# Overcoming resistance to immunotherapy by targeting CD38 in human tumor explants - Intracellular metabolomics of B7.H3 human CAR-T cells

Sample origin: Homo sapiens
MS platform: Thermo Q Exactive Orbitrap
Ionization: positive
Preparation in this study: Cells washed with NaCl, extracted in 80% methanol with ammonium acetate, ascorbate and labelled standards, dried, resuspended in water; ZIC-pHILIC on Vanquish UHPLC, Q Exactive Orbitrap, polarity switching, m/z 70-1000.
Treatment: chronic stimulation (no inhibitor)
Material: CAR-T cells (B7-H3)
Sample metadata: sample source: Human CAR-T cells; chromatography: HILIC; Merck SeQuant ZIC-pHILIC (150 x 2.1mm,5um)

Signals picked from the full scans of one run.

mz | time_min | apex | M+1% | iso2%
269.077 | 8.25 | 5.8e5 | - | -
351.083 | 8.25 | 3.9e5 | - | -
950.713 | 8.25 | 3.7e5 | - | -
173.067 | 8.25 | 3.4e5 | - | -
188.036 | 8.25 | 3.3e5 | - | -
171.064 | 8.27 | 1.7e6 | - | -
174.063 | 8.27 | 1.6e6 | - | -
271.093 | 8.27 | 1.1e6 | - | -
286.104 | 8.27 | 9.3e5 | - | -
158.056 | 8.27 | 8.8e5 | - | -
194.049 | 8.27 | 5.8e5 | - | -
950.823 | 8.27 | 3.7e5 | - | -
77.027 | 8.27 | 3.5e5 | - | -
338.099 | 8.27 | 3.5e5 | - | -
171.070 | 8.27 | 3.0e5 | - | -
153.103 | 8.27 | 3.0e5 | - | -
117.066 | 8.27 | 3.0e5 | - | -
107.066 | 8.27 | 2.7e5 | - | -
78.037 | 8.27 | 2.7e5 | - | -
174.071 | 8.27 | 2.5e5 | - | -
291.119 | 8.29 | 2.8e5 | - | -
247.129 | 8.31 | 8.3e5 | - | -
951.268 | 8.33 | 2.7e5 | - | -
225.048 | 8.35 | 1.8e6 | - | -
163.072 | 8.35 | 1.3e6 | - | -
178.123 | 8.35 | 4.1e5 | - | -
307.040 | 8.35 | 3.6e5 | - | -
950.600 | 8.35 | 2.4e5 | - | -
204.087 | 8.37 | 9.0e5 | - | -
376.086 | 8.37 | 3.8e5 | - | -
121.040 | 8.37 | 3.1e5 | - | -
137.035 | 8.39 | 2.1e6 | - | -
169.061 | 8.39 | 1.4e6 | - | -
139.050 | 8.39 | 5.7e5 | - | -
186.076 | 8.39 | 3.2e5 | - | -
177.088 | 8.39 | 2.5e5 | - | -
270.109 | 8.39 | 2.4e5 | - | -
244.093 | 8.41 | 2.4e6 | 10 | -
227.067 | 8.41 | 1.2e6 | - | -
235.093 | 8.41 | 9.5e5 | - | -
